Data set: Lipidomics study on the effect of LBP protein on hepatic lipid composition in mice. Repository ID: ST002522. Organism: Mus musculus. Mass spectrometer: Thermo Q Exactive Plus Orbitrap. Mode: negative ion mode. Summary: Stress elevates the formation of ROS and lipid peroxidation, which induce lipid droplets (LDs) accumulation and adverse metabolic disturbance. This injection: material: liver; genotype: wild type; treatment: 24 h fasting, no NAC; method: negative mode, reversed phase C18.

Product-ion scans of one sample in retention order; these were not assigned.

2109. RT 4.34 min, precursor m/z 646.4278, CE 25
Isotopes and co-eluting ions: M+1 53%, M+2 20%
99.9247 : 9 | 115.9197 : 2 | 281.2483 : 9 | 301.2152 : 2 | 364.1710 : 64 | 364.2245 : 2 | 390.3724 : 1 | 397.1690 : 2 | 646.4278 : 100

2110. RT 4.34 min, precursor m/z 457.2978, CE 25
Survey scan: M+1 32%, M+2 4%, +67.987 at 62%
99.9249 : 7 | 100.9327 : 9 | 115.9197 : 100 | 116.9277 : 8 | 152.9951 : 9 | 172.9540 : 19 | 174.9552 : 17 | 283.2642 : 11 | 304.9151 : 7 | 425.1390 : 90

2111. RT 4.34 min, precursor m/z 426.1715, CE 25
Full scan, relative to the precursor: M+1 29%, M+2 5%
99.9247 : 63 | 100.9324 : 8 | 115.9197 : 71 | 116.9274 : 19 | 144.9227 : 27 | 229.2761 : 3 | 301.2309 : 2 | 338.2019 : 5 | 381.1741 : 100 | 382.1918 : 5

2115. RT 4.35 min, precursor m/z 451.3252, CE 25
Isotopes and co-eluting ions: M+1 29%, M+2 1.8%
451.1754 : 1 | 451.3248 : 100 | 451.4735 : 1

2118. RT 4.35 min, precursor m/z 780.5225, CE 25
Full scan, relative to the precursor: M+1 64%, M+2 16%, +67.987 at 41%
99.9247 : 15 | 157.9664 : 6 | 159.8930 : 4 | 226.8112 : 4 | 283.2639 : 33 | 301.2339 : 4 | 386.2121 : 5 | 440.2213 : 4 | 707.4907 : 15 | 780.5228 : 100

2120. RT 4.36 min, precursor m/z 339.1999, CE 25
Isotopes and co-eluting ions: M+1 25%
75.0075 : 2 | 139.8792 : 1 | 158.9278 : 3 | 172.8116 : 1 | 220.2237 : 1 | 242.9238 : 2 | 286.8108 : 1 | 301.2196 : 4 | 339.1999 : 100

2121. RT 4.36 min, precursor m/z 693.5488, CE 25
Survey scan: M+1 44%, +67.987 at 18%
281.2122 : 4 | 281.2483 : 100 | 282.2523 : 5 | 301.2258 : 8 | 390.7219 : 3 | 647.6252 : 3

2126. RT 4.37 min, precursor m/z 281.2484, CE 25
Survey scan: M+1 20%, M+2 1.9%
281.1761 : 1 | 281.1899 : 1 | 281.2484 : 100 | 281.3064 : 1 | 281.3214 : 1

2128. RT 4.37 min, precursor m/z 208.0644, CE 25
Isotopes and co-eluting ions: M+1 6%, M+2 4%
79.9564 : 1 | 87.9242 : 1 | 103.9189 : 1 | 163.9865 : 2 | 164.1065 : 1 | 208.0644 : 100

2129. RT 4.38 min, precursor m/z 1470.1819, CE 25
283.2641 : 100 | 284.2676 : 8 | 722.6004 : 7 | 723.5964 : 66 | 724.5992 : 6

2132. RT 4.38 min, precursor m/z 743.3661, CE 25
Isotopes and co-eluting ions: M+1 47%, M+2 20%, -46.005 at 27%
117.9009 : 2 | 124.8396 : 3 | 159.0838 : 100 | 280.2365 : 2 | 281.2470 : 3 | 283.2606 : 2 | 301.2056 : 3 | 301.2390 : 4 | 303.2337 : 3 | 341.7881 : 2

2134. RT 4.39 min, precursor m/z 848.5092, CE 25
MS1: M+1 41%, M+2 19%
99.9246 : 5 | 157.9671 : 3 | 283.2645 : 9 | 475.7121 : 3 | 496.2549 : 3 | 513.7617 : 3 | 707.4937 : 8 | 780.5223 : 100 | 787.5912 : 3 | 848.5201 : 3

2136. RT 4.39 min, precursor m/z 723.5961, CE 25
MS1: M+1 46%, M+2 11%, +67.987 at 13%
283.2640 : 100 | 284.2675 : 4 | 723.5964 : 42

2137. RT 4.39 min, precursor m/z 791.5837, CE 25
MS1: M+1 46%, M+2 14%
283.2642 : 100 | 284.2677 : 5 | 723.5966 : 90 | 791.5837 : 3

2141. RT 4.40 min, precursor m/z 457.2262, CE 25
99.9249 : 5 | 100.9325 : 7 | 115.9197 : 100 | 116.9275 : 7 | 172.9541 : 14 | 174.9556 : 5 | 283.2643 : 3 | 383.1905 : 3 | 425.1389 : 24 | 457.2269 : 18

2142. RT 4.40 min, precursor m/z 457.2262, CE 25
115.9199 : 9 | 116.9199 : 8 | 117.9182 : 5 | 162.8926 : 7 | 174.9549 : 16 | 238.9025 : 4 | 254.9167 : 4 | 301.2300 : 7 | 322.8882 : 5 | 427.1389 : 100

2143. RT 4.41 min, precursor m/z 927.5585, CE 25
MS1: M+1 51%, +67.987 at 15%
112.9844 : 33 | 130.9804 : 3 | 283.2642 : 78 | 284.2671 : 6 | 301.2248 : 12 | 336.3871 : 3 | 457.3331 : 3 | 723.5959 : 100 | 791.5836 : 16 | 793.3143 : 3

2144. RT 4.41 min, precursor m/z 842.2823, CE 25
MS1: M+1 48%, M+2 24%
150.9145 : 9 | 164.9300 : 16 | 248.0157 : 15 | 277.0201 : 10 | 283.2637 : 30 | 301.2097 : 13 | 304.0070 : 32 | 322.0174 : 100 | 558.2158 : 14 | 797.2822 : 13

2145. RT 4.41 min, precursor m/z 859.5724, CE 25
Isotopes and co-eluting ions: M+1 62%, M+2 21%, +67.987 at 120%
110.9418 : 5 | 112.9846 : 25 | 283.2320 : 6 | 283.2643 : 73 | 283.2970 : 6 | 284.2675 : 4 | 301.2257 : 5 | 723.5967 : 100 | 791.5836 : 14 | 799.6716 : 7

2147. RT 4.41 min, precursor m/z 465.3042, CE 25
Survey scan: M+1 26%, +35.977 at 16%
96.9590 : 7 | 146.9226 : 1 | 174.9556 : 1 | 192.9280 : 1 | 397.2295 : 1 | 465.2973 : 100

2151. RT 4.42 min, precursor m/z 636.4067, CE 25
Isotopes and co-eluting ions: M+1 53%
93.9479 : 17 | 112.9846 : 25 | 116.9271 : 31 | 301.2294 : 62 | 348.0594 : 18 | 355.1573 : 79 | 381.1756 : 100

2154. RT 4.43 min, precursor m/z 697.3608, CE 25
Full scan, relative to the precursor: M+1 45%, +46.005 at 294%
159.0839 : 100 | 301.2322 : 2

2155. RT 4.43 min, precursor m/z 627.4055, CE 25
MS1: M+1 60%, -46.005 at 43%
174.9550 : 93 | 202.9271 : 66 | 259.1118 : 52 | 277.1219 : 85 | 301.2140 : 100 | 301.2485 : 41 | 550.7514 : 50

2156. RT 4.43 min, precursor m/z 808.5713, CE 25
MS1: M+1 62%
144.9176 : 8 | 255.2332 : 12 | 283.2645 : 100 | 284.2666 : 23 | 301.9136 : 8 | 590.6298 : 7 | 723.0229 : 7 | 723.5923 : 42 | 724.5946 : 24 | 808.5826 : 57

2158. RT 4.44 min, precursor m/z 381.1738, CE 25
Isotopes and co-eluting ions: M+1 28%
99.9247 : 6 | 100.9325 : 2 | 115.9198 : 5 | 116.9275 : 21 | 117.9354 : 1 | 337.1847 : 2 | 351.1613 : 1 | 369.1740 : 3 | 377.1436 : 1 | 381.1739 : 100

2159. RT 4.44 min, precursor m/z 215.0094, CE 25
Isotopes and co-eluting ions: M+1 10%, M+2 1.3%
214.9597 : 1 | 215.0094 : 100 | 215.1274 : 1

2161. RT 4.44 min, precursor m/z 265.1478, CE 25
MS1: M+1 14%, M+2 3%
96.9590 : 6 | 265.1477 : 100

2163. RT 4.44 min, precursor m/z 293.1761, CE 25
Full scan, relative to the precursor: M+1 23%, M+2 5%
96.9589 : 2 | 193.1599 : 6 | 220.1464 : 15 | 221.1295 : 2 | 221.1544 : 58 | 227.1827 : 2 | 236.1051 : 84 | 236.1328 : 2 | 249.1856 : 3 | 293.1786 : 100

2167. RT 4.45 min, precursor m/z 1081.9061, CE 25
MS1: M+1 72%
283.2642 : 100 | 284.2672 : 3 | 354.8462 : 3 | 567.6093 : 4 | 570.5702 : 4 | 667.8827 : 4 | 722.6024 : 6 | 723.5976 : 88 | 775.0009 : 3

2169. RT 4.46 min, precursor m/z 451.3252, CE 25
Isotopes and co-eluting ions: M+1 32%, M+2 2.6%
451.1746 : 1 | 451.3249 : 100

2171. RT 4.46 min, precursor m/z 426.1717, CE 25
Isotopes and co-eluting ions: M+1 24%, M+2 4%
99.9248 : 100 | 100.9326 : 7 | 115.9197 : 71 | 116.9273 : 14 | 141.9355 : 8 | 144.9225 : 31 | 227.0253 : 8 | 301.2081 : 5 | 381.1743 : 100 | 382.1914 : 5

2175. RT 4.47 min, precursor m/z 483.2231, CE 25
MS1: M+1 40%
80.8838 : 2 | 99.9246 : 3 | 115.9194 : 4 | 146.1599 : 2 | 255.2316 : 5 | 285.2690 : 3 | 301.2072 : 3 | 483.2219 : 100

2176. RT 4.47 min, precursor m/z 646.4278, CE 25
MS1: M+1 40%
99.9248 : 8 | 226.9689 : 7 | 268.2303 : 4 | 281.2484 : 9 | 301.2080 : 4 | 301.2393 : 3 | 364.1707 : 58 | 368.7607 : 3 | 397.1726 : 4 | 646.4276 : 100

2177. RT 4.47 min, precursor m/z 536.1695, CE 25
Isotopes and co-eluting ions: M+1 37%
101.0231 : 22 | 112.9839 : 23 | 144.9084 : 17 | 187.9406 : 17 | 236.9311 : 15 | 301.2188 : 66 | 311.2901 : 17 | 412.1913 : 28 | 424.1927 : 59 | 468.1823 : 100

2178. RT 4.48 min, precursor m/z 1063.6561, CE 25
116.0396 : 17 | 117.0355 : 100 | 144.9134 : 9 | 155.0737 : 10 | 259.1187 : 28 | 283.2648 : 14 | 383.2981 : 13 | 860.6558 : 8 | 919.2607 : 8 | 1047.7954 : 8

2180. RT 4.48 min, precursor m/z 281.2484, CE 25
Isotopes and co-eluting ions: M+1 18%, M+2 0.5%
281.1746 : 1 | 281.2484 : 100

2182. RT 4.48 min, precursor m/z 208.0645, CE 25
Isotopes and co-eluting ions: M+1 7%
79.9564 : 1 | 101.9074 : 1 | 103.9187 : 1 | 162.1176 : 1 | 163.9854 : 2 | 164.1069 : 1 | 168.0513 : 1 | 208.0643 : 100

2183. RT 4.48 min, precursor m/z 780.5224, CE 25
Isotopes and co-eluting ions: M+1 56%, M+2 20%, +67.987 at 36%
99.9247 : 13 | 116.9275 : 3 | 157.9672 : 7 | 283.2643 : 26 | 386.2131 : 4 | 424.2298 : 4 | 440.2231 : 4 | 466.2428 : 4 | 707.4933 : 14 | 780.5224 : 100

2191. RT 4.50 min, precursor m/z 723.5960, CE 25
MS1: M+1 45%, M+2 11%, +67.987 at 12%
283.2641 : 100 | 284.2670 : 5 | 723.5963 : 41

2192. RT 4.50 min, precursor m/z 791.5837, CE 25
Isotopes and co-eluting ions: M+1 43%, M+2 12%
283.2641 : 100 | 284.2678 : 5 | 723.5963 : 87 | 791.5865 : 4

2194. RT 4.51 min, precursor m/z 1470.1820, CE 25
283.2640 : 100 | 284.2680 : 8 | 722.5972 : 6 | 723.5964 : 66 | 724.5980 : 6

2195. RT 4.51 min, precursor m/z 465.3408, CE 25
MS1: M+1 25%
96.9591 : 3 | 110.9496 : 1 | 169.9014 : 1 | 174.9566 : 1 | 176.0154 : 1 | 181.7878 : 1 | 182.9544 : 1 | 192.9291 : 1 | 301.2317 : 1 | 465.3387 : 100

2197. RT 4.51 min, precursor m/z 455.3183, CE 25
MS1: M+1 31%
99.9247 : 5 | 100.9325 : 7 | 115.9196 : 100 | 116.9274 : 6 | 172.9541 : 13 | 174.9548 : 2 | 283.2644 : 3 | 383.1884 : 2 | 409.2073 : 2 | 425.1384 : 17

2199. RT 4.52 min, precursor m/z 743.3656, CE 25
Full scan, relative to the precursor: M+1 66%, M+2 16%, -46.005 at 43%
82.0478 : 3 | 159.0839 : 100 | 228.0329 : 4 | 283.2657 : 4 | 400.3343 : 3

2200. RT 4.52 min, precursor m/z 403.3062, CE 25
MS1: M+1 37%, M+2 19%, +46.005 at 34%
86.0593 : 21 | 99.9252 : 40 | 110.9418 : 46 | 112.9848 : 46 | 115.9195 : 48 | 116.9281 : 38 | 154.9323 : 78 | 198.9212 : 100 | 262.0812 : 21

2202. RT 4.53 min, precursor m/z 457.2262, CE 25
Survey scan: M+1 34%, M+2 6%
99.9248 : 5 | 100.9325 : 7 | 115.9197 : 100 | 116.9276 : 7 | 172.9541 : 15 | 174.9548 : 3 | 283.2641 : 3 | 409.2046 : 2 | 425.1389 : 19 | 457.2267 : 17

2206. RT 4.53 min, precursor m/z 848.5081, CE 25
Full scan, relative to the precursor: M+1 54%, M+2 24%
99.9247 : 5 | 157.9672 : 6 | 228.0816 : 4 | 283.2639 : 12 | 358.7826 : 2 | 707.4888 : 13 | 780.5216 : 100 | 781.7568 : 3

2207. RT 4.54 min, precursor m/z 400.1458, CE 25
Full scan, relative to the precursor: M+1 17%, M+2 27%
99.9244 : 10 | 115.9192 : 10 | 116.9275 : 4 | 118.8989 : 15 | 194.9779 : 3 | 301.2093 : 7 | 301.2431 : 4 | 355.1579 : 13 | 364.1707 : 25 | 400.1474 : 100

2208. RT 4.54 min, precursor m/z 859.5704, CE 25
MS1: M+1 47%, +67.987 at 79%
95.0870 : 6 | 112.9844 : 33 | 279.2312 : 8 | 283.2641 : 65 | 346.0596 : 7 | 723.5980 : 100 | 791.5856 : 11 | 799.5246 : 10 | 799.6777 : 14

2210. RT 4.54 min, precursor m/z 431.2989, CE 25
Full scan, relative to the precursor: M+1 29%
99.9247 : 40 | 154.8803 : 33 | 158.9780 : 86 | 226.9001 : 100 | 226.9666 : 57 | 301.2022 : 59 | 301.2391 : 64 | 399.1235 : 99

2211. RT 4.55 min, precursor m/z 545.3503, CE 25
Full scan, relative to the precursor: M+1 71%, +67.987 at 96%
77.9675 : 10 | 125.0474 : 11 | 152.9940 : 18 | 283.2645 : 34 | 425.3060 : 19 | 455.3181 : 18 | 485.3325 : 24 | 545.3518 : 100

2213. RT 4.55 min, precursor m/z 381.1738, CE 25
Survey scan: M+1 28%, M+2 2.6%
99.9247 : 8 | 100.9326 : 1 | 115.9198 : 5 | 116.9276 : 22 | 117.9351 : 1 | 337.1848 : 3 | 351.1616 : 2 | 369.1733 : 3 | 377.1434 : 1 | 381.1738 : 100

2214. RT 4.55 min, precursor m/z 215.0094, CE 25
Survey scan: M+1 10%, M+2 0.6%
214.9599 : 1 | 215.0094 : 100 | 215.0479 : 1 | 215.0576 : 1 | 215.1281 : 1

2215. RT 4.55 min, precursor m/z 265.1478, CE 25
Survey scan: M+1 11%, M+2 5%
96.9590 : 6 | 265.1477 : 100

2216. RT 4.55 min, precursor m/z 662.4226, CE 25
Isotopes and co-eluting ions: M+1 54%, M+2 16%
99.9245 : 2 | 115.9196 : 2 | 116.9276 : 9 | 381.1739 : 100

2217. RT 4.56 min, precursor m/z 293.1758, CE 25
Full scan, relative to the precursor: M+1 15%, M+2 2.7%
193.1591 : 8 | 220.1464 : 16 | 221.1543 : 68 | 236.1051 : 100 | 249.1856 : 4 | 293.1779 : 61

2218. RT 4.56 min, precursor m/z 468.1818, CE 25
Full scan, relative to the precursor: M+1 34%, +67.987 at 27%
99.9246 : 63 | 115.9198 : 75 | 116.9274 : 38 | 144.9227 : 53 | 175.9415 : 50 | 384.1967 : 28 | 412.1918 : 100 | 424.1930 : 72 | 455.1740 : 92 | 468.1813 : 65

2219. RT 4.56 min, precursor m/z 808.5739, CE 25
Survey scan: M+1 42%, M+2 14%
99.9109 : 2 | 153.9535 : 2 | 229.1949 : 3 | 233.9079 : 3 | 283.2643 : 100 | 284.2656 : 6 | 368.2425 : 4 | 723.5957 : 55 | 724.6019 : 4 | 808.5737 : 68

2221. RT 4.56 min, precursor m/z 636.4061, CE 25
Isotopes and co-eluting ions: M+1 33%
110.9447 : 24 | 144.9077 : 23 | 301.2164 : 28 | 355.1595 : 100 | 381.1747 : 89 | 527.6850 : 21

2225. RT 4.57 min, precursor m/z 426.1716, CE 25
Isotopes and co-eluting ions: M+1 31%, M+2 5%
99.9247 : 86 | 100.9329 : 6 | 115.9196 : 62 | 116.9275 : 17 | 141.9358 : 6 | 144.9223 : 26 | 256.1155 : 3 | 381.1735 : 100

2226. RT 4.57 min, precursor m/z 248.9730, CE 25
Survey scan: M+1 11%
112.9847 : 14 | 180.9123 : 1 | 248.9729 : 100

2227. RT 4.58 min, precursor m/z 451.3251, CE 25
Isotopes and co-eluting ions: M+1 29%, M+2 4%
110.9486 : 1 | 124.9246 : 1 | 156.1883 : 1 | 253.9419 : 1 | 301.2198 : 1 | 451.3250 : 100

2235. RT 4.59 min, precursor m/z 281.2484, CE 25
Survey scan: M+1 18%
281.1750 : 1 | 281.2483 : 100 | 281.3214 : 1

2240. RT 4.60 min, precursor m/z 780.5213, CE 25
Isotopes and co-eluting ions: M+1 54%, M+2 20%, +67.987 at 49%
99.9249 : 19 | 116.9184 : 5 | 116.9276 : 7 | 157.9672 : 8 | 283.2639 : 31 | 301.2320 : 12 | 326.7820 : 4 | 488.0344 : 4 | 707.4958 : 20 | 780.5232 : 100

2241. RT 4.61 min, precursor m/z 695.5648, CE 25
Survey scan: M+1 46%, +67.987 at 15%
255.2324 : 100 | 283.2636 : 100 | 456.8868 : 7 | 695.5668 : 72

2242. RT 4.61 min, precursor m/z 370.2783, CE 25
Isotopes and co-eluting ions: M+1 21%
87.6624 : 51 | 301.2119 : 100

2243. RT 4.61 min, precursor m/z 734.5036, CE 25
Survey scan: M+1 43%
77.8734 : 4 | 118.0246 : 4 | 174.9550 : 4 | 242.9427 : 4 | 301.2114 : 14 | 506.0253 : 4 | 511.7469 : 5 | 734.5035 : 100

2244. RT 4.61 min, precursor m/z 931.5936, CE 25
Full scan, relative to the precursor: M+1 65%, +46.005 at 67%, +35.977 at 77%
94.5307 : 15 | 301.2268 : 15 | 913.5876 : 100 | 931.6027 : 57

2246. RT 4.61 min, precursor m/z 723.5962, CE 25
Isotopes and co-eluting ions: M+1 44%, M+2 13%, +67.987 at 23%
283.2639 : 100 | 284.2676 : 5 | 723.5961 : 43

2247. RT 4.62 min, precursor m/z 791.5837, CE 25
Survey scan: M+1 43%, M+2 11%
283.2640 : 100 | 284.2682 : 4 | 723.5961 : 92 | 791.5894 : 3

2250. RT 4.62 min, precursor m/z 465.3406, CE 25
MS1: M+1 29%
96.9591 : 1 | 174.9565 : 1 | 192.9284 : 1 | 301.2258 : 1 | 352.9080 : 1 | 465.3440 : 100

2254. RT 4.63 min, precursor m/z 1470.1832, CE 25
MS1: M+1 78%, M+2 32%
145.0191 : 3 | 228.0638 : 3 | 228.0867 : 4 | 283.2640 : 100 | 284.2669 : 7 | 301.2330 : 5 | 723.5969 : 67 | 724.6035 : 5 | 1074.4240 : 4 | 1416.4338 : 4

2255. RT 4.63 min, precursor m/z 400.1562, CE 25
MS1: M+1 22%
99.9247 : 95 | 115.9197 : 64 | 117.0432 : 20 | 117.9569 : 17 | 118.8986 : 50 | 144.9222 : 26 | 168.0533 : 20 | 276.9174 : 18 | 355.1602 : 100 | 364.1730 : 89

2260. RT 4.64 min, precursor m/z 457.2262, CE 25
99.9247 : 18 | 100.9327 : 6 | 115.9197 : 100 | 116.9277 : 11 | 172.9541 : 17 | 174.9558 : 8 | 226.7854 : 9 | 283.2635 : 16 | 425.1380 : 34 | 453.1733 : 4

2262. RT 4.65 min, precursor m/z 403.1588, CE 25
80.0571 : 14 | 99.9248 : 76 | 101.9369 : 14 | 110.9427 : 20 | 115.9196 : 38 | 116.9276 : 35 | 154.9316 : 27 | 198.9223 : 54 | 385.1545 : 14 | 403.1565 : 100

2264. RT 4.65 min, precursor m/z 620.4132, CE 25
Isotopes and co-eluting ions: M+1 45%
81.0650 : 5 | 106.0648 : 5 | 107.9320 : 5 | 301.2075 : 12 | 338.1537 : 32 | 364.1726 : 29 | 552.5914 : 6 | 620.4110 : 100

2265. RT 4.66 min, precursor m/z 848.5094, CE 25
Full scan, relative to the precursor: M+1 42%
96.9051 : 13 | 227.9100 : 27 | 279.7975 : 15 | 283.2614 : 14 | 301.2108 : 14 | 440.2247 : 13 | 511.7997 : 13 | 707.4837 : 17 | 780.5178 : 100 | 795.9657 : 14

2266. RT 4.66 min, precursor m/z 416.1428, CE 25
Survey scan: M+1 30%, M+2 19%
151.9008 : 43 | 205.1415 : 38 | 236.0418 : 40 | 301.2216 : 49 | 381.1757 : 100

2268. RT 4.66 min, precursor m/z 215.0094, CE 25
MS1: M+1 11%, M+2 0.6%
214.9596 : 1 | 215.0092 : 100 | 215.0481 : 1 | 215.0575 : 1 | 215.1275 : 1

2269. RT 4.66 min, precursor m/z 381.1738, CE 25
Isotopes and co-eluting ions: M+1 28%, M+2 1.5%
99.9246 : 8 | 100.9325 : 1 | 115.9196 : 5 | 116.9275 : 22 | 117.9351 : 1 | 337.1837 : 2 | 351.1631 : 2 | 369.1738 : 4 | 377.1424 : 1 | 381.1736 : 100

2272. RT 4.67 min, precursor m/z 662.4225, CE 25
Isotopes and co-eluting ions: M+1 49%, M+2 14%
115.9197 : 2 | 116.9274 : 11 | 301.2210 : 5 | 355.1569 : 7 | 381.1737 : 100 | 407.1894 : 6

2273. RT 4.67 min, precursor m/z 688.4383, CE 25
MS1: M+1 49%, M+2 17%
99.9245 : 8 | 115.9193 : 7 | 116.9273 : 15 | 255.1925 : 3 | 301.2328 : 6 | 381.1736 : 100 | 381.2175 : 2 | 407.1890 : 84 | 502.0142 : 4 | 514.2332 : 3

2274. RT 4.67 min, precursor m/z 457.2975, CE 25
99.9245 : 17 | 100.9329 : 6 | 115.9197 : 100 | 116.9276 : 11 | 172.9536 : 16 | 174.9553 : 9 | 226.9439 : 5 | 226.9698 : 6 | 283.2632 : 20 | 425.1382 : 36

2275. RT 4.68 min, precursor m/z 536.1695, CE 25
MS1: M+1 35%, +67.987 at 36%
112.9842 : 33 | 187.9413 : 32 | 228.0069 : 55 | 255.2097 : 31 | 311.2978 : 30 | 390.3145 : 35 | 423.1883 : 33 | 424.1932 : 70 | 468.1814 : 100

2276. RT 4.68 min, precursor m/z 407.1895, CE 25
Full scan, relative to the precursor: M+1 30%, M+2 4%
99.9246 : 17 | 100.9323 : 1 | 115.9196 : 10 | 116.9275 : 24 | 345.1886 : 2 | 363.1998 : 2 | 389.1805 : 1 | 395.1894 : 1 | 403.1592 : 5 | 407.1892 : 100

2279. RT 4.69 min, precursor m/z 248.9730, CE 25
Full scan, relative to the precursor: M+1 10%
112.9846 : 11 | 180.9117 : 1 | 248.9729 : 100

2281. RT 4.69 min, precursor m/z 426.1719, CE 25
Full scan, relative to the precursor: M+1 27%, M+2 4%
99.9247 : 73 | 109.0752 : 5 | 115.9197 : 64 | 116.9275 : 15 | 118.8986 : 15 | 144.9226 : 31 | 301.2293 : 8 | 381.1739 : 100

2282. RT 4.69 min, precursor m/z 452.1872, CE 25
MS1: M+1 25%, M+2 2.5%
99.9247 : 17 | 100.9324 : 4 | 112.9841 : 5 | 115.9197 : 23 | 144.9226 : 9 | 180.9719 : 3 | 196.0373 : 9 | 255.2325 : 100 | 301.2167 : 8 | 407.1891 : 24

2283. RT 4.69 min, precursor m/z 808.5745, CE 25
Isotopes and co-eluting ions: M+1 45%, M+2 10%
283.2640 : 100 | 301.2251 : 18 | 374.1609 : 8 | 689.0130 : 8 | 723.5922 : 46 | 761.5809 : 8 | 808.5793 : 71

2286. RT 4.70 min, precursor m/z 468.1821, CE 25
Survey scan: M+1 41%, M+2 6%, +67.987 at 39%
99.9244 : 51 | 115.0443 : 35 | 115.9198 : 63 | 144.9216 : 36 | 175.9405 : 43 | 412.1917 : 100 | 424.1930 : 57 | 435.0964 : 33 | 455.1745 : 82 | 468.1841 : 55

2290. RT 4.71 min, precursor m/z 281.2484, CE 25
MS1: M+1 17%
281.1478 : 1 | 281.1765 : 1 | 281.2483 : 100 | 281.3190 : 1

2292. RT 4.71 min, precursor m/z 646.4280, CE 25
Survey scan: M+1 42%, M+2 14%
99.9246 : 9 | 227.9581 : 4 | 227.9809 : 3 | 279.7133 : 2 | 281.2479 : 6 | 301.2333 : 4 | 338.1545 : 6 | 364.1714 : 43 | 390.1883 : 6 | 646.4271 : 100

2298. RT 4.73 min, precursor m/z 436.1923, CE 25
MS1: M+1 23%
99.9244 : 94 | 115.9195 : 52 | 116.9276 : 99 | 231.9314 : 63 | 301.2081 : 93 | 374.1898 : 78 | 390.1819 : 53 | 392.2024 : 83 | 410.2155 : 100 | 436.1921 : 88

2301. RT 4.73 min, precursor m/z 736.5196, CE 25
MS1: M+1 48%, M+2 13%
184.1233 : 1 | 736.5186 : 100

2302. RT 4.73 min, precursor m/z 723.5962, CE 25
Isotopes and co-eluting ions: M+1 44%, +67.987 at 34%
283.2640 : 100 | 284.2681 : 5 | 723.5967 : 39

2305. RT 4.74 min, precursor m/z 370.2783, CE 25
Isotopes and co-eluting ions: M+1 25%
129.0449 : 53 | 234.8149 : 52 | 236.2519 : 49 | 301.2382 : 100 | 370.2765 : 87

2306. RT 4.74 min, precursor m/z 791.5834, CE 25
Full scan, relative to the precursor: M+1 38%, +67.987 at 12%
106.9152 : 3 | 144.9033 : 3 | 231.9073 : 3 | 283.2641 : 100 | 284.2674 : 4 | 301.2233 : 4 | 723.5958 : 83

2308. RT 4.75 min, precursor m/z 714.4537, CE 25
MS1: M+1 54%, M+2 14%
116.9276 : 9 | 126.0890 : 7 | 227.2214 : 10 | 227.2457 : 8 | 230.1061 : 7 | 301.2143 : 14 | 301.8513 : 7 | 366.1814 : 6 | 407.1895 : 100

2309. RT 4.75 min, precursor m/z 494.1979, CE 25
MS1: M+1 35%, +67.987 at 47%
226.0394 : 29 | 229.9088 : 31 | 297.2815 : 36 | 301.2289 : 100 | 352.0979 : 39 | 410.7712 : 32 | 494.2031 : 38

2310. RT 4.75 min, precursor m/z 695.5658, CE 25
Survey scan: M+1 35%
91.9173 : 14 | 160.1176 : 13 | 255.2333 : 95 | 283.2648 : 100 | 335.8116 : 12 | 406.8014 : 14 | 462.1448 : 12 | 594.7892 : 20 | 695.5662 : 89
